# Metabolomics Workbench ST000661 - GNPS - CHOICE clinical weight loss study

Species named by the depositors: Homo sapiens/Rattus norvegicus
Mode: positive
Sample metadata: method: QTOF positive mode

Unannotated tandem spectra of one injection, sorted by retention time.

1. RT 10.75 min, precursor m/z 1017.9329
# very strong (above 50% of base peak)
1017.931
# strong (20-50%)
369.349 895.766
# medium (5-20%)
369.368
# weak (below 5%)
287.271 369.173 603.519 613.525 649.573 859.784 883.753 957.711 959.811 999.803

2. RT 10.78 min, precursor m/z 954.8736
# very strong (above 50% of base peak)
605.549 633.579 653.550 937.824
# strong (20-50%)
607.572 627.533 655.564
# medium (5-20%)
287.236 341.305 597.489 625.518 631.566 659.593 681.587

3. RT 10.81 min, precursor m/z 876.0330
# very strong (above 50% of base peak)
576.506 578.522 602.524
# strong (20-50%)
575.499 577.519 601.516
# medium (5-20%)
601.553 603.531 604.540 815.627 857.694 858.760 858.783
# weak (below 5%)
857.725

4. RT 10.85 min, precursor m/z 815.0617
# very strong (above 50% of base peak)
427.018 603.030 621.041
# strong (20-50%)
797.068 815.067
# medium (5-20%)
500.915 797.044
# weak (below 5%)
560.977 603.073

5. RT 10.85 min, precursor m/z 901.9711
# very strong (above 50% of base peak)
579.532
# strong (20-50%)
580.553
# medium (5-20%)
253.253 327.290 577.699 580.766 580.914 581.127 601.517 602.523 603.534 604.539
# weak (below 5%)
578.526 581.307

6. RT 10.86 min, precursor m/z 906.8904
# very strong (above 50% of base peak)
577.518 604.538 605.543 606.554 607.560
# strong (20-50%)
633.579
# medium (5-20%)
603.533 608.569 609.571 632.567 889.816
# weak (below 5%)
576.509 578.523 579.523

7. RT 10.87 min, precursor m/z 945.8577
# very strong (above 50% of base peak)
945.854
# medium (5-20%)
604.539 646.579 648.594 672.607 928.831
# weak (below 5%)
369.345 576.499 577.450 603.533 645.567 645.589 647.596 647.609

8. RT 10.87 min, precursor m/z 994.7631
# very strong (above 50% of base peak)
738.694 909.788 934.744
# strong (20-50%)
531.503 580.509 737.706 909.827
# medium (5-20%)
369.370 579.541 580.543 936.789 977.648 977.855

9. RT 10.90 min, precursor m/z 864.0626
# very strong (above 50% of base peak)
564.544 590.559
# strong (20-50%)
563.540 589.555 846.793
# medium (5-20%)
577.521 578.518
# weak (below 5%)
564.498 592.574 604.526

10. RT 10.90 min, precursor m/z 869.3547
# very strong (above 50% of base peak)
580.538 581.541
# strong (20-50%)
579.535
# weak (below 5%)
253.249 579.710 582.548 866.074 867.826

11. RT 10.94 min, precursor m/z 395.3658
# very strong (above 50% of base peak)
201.044 395.369
# medium (5-20%)
98.942 140.990 147.123 161.131 173.132 195.034 297.257 335.057
# weak (below 5%)
69.078 159.119 261.116 283.257

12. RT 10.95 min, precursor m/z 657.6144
# very strong (above 50% of base peak)
657.618
# strong (20-50%)
289.271
# medium (5-20%)
369.349
# weak (below 5%)
175.152 592.378

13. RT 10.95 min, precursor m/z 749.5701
# very strong (above 50% of base peak)
369.353 749.571
# strong (20-50%)
321.207 381.233
# medium (5-20%)
165.166 233.230
# weak (below 5%)
161.131

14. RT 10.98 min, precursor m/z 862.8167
# very strong (above 50% of base peak)
589.554 862.809
# strong (20-50%)
563.537 565.552
# medium (5-20%)
561.524 563.500 575.505 577.517 591.571 603.539 845.795
# weak (below 5%)
617.604 780.555 860.057

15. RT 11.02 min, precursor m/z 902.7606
# very strong (above 50% of base peak)
603.536 902.749
# medium (5-20%)
601.507 601.527 602.525 604.539 605.550 629.544
# weak (below 5%)
263.235 341.311 575.503 885.771 885.803 899.928

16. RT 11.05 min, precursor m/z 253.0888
# very strong (above 50% of base peak)
116.969 195.036
# strong (20-50%)
59.065
# medium (5-20%)
134.978 253.090
# weak (below 5%)
88.938 114.953

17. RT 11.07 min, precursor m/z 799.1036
# very strong (above 50% of base peak)
217.018 411.047
# strong (20-50%)
605.075
# medium (5-20%)
393.037 799.101
# weak (below 5%)
587.046 587.066 781.095

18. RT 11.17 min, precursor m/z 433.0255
# very strong (above 50% of base peak)
239.002
# medium (5-20%)
217.019
# weak (below 5%)
195.032

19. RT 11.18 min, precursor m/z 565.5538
# very strong (above 50% of base peak)
371.054 565.560
# strong (20-50%)
195.036 329.009
# medium (5-20%)
116.969 310.993
# weak (below 5%)
134.997

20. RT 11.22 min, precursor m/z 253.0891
# very strong (above 50% of base peak)
116.969 195.036
# strong (20-50%)
59.065
# medium (5-20%)
134.979 253.089
# weak (below 5%)
88.938 114.953 152.990

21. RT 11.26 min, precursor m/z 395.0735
# very strong (above 50% of base peak)
201.043 395.075
# medium (5-20%)
98.941 140.986 159.001 232.986
# weak (below 5%)
219.055 219.066 293.009

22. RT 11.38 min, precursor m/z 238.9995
# very strong (above 50% of base peak)
239.002
# strong (20-50%)
117.971
# medium (5-20%)
105.036 155.042 197.040

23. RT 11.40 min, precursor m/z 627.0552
# very strong (above 50% of base peak)
239.000 393.036 433.029
# strong (20-50%)
609.041 627.051
# medium (5-20%)
217.016 217.033 450.972
# weak (below 5%)
238.250 353.041 433.062

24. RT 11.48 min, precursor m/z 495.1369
# very strong (above 50% of base peak)
259.065
# strong (20-50%)
495.143
# medium (5-20%)
217.019 278.989 301.071
# weak (below 5%)
301.133 301.147 324.997 435.001

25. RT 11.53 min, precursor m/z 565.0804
# very strong (above 50% of base peak)
371.054
# strong (20-50%)
195.036
# medium (5-20%)
310.997 329.008 565.085
# weak (below 5%)
116.968 268.950 353.046

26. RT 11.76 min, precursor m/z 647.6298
# very strong (above 50% of base peak)
647.632
# weak (below 5%)
71.088 85.104 217.017 259.073 453.112 453.338

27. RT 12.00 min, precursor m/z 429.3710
# very strong (above 50% of base peak)
429.372
# strong (20-50%)
165.091
# medium (5-20%)
195.035 235.066 371.053
# weak (below 5%)
116.969 149.097 157.000 163.113 177.090 191.107 193.020 205.123 237.082

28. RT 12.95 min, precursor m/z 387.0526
# very strong (above 50% of base peak)
195.035
# strong (20-50%)
116.969 193.021 369.039
# weak (below 5%)
114.955 128.970 134.979 152.989 387.048

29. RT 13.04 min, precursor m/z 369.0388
# very strong (above 50% of base peak)
195.037 326.997 369.034
# strong (20-50%)
116.971 266.942 308.964
# medium (5-20%)
128.968 130.951 132.970 157.000 193.022 224.888 328.016 350.957

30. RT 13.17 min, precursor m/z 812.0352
# very strong (above 50% of base peak)
618.005
# strong (20-50%)
812.032
# medium (5-20%)
441.988 515.897
# weak (below 5%)
531.887 575.956

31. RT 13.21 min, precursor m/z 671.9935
# very strong (above 50% of base peak)
441.987 618.001
# strong (20-50%)
636.013 671.993
# medium (5-20%)
339.885 477.964
# weak (below 5%)
195.036 371.874 459.997

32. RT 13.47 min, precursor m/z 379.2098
# very strong (above 50% of base peak)
149.024
# strong (20-50%)
379.205
# medium (5-20%)
71.089 116.967 195.036 214.954 249.075 256.997 318.974
# weak (below 5%)
57.075 101.059 113.134 121.030 154.930

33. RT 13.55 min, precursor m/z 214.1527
# very strong (above 50% of base peak)
127.086 197.128 214.155
# strong (20-50%)
85.043 113.036 155.082
# medium (5-20%)
130.047 141.002 172.105 172.143
# weak (below 5%)
77.042 84.082 158.026 172.943
